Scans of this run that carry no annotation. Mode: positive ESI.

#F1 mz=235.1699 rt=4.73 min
(123.0376,3)
(135.1088,3)
(149.0164,3)
(167.0761,3)
(179.1097,17)
(180.1061,9)
(183.9012,4)
(188.1191,3)
(189.0431,3)
(195.0202,3)
(203.1127,4)
(218.0892,3)
(228.9647,2)
(235.1718,100)

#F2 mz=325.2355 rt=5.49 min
(86.0956,10)
(95.0817,11)
(110.0720,8)
(141.0942,10)
(159.0044,8)
(180.1443,9)
(235.8941,8)
(261.8973,12)
(280.9954,9)
(282.3138,8)
(300.0511,13)
(303.1810,11)
(307.0706,10)
(325.2318,100)

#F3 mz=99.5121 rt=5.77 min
(76.9297,17)
(88.0035,46)
(97.0103,100)
(98.0082,12)

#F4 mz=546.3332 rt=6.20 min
(187.0156,6)
(263.0457,69)
(264.0476,9)
(319.1087,49)
(320.1102,15)
(375.1746,68)
(376.1790,18)
(377.1825,5)
(431.2312,100)
(432.2381,26)
(487.2959,81)
(488.2948,23)
(509.2785,17)
(510.2848,5)

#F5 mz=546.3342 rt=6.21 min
(165.0703,7)
(263.0473,69)
(264.0482,7)
(281.0592,5)
(319.1093,58)
(320.1151,10)
(375.1738,79)
(376.1776,13)
(431.2363,96)
(432.2368,19)
(487.3005,100)
(488.3000,21)
(489.2997,6)
(509.2755,21)

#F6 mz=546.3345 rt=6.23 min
(165.0681,3)
(263.0472,29)
(264.0505,6)
(319.1096,36)
(320.1142,7)
(375.1720,55)
(376.1808,10)
(431.2357,100)
(432.2383,25)
(487.2983,98)
(488.3004,26)
(489.3022,3)
(509.2776,17)
(510.2798,4)

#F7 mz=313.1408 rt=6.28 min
(125.9483,45)
(150.9572,35)
(187.0584,37)
(203.1259,51)
(205.0732,47)
(225.0667,41)
(253.0741,44)
(264.0790,36)
(285.1104,73)
(290.1189,100)
(292.8510,37)
(302.1611,56)
(303.0806,48)
(313.1453,41)

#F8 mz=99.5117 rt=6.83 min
(82.0579,7)
(88.0030,22)
(97.0083,100)

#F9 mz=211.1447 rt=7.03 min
(81.0376,4)
(98.0588,12)
(98.0923,4)
(114.0905,6)
(125.0689,8)
(138.1293,15)
(139.0932,5)
(139.1296,4)
(141.0522,6)
(153.0670,4)
(155.0839,7)
(175.9879,5)
(183.1500,5)
(211.1464,100)

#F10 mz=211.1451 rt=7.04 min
(86.0920,11)
(96.9381,8)
(138.1176,4)
(146.0962,5)
(153.9349,5)
(154.0748,16)
(155.0757,5)
(166.1217,6)
(168.0789,6)
(176.9853,7)
(182.1389,8)
(184.1433,6)
(186.9865,4)
(211.1469,100)

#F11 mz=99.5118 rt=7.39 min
(88.0066,9)
(97.0088,100)

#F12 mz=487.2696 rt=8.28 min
(147.0776,29)
(163.1120,20)
(203.1435,40)
(219.1735,100)
(250.0128,24)
(259.1721,30)
(277.0412,20)
(278.0218,22)
(292.0624,20)
(306.0652,24)
(320.0908,22)
(479.7549,37)
(480.2543,28)
(487.2628,24)

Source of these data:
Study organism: Escherichia coli
MS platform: maXis 4G
Material: culture supernatant
Extract: solid-phase extraction, methanol eluate
Medium: tryptic soy broth
Title: AMG Bloom Attack
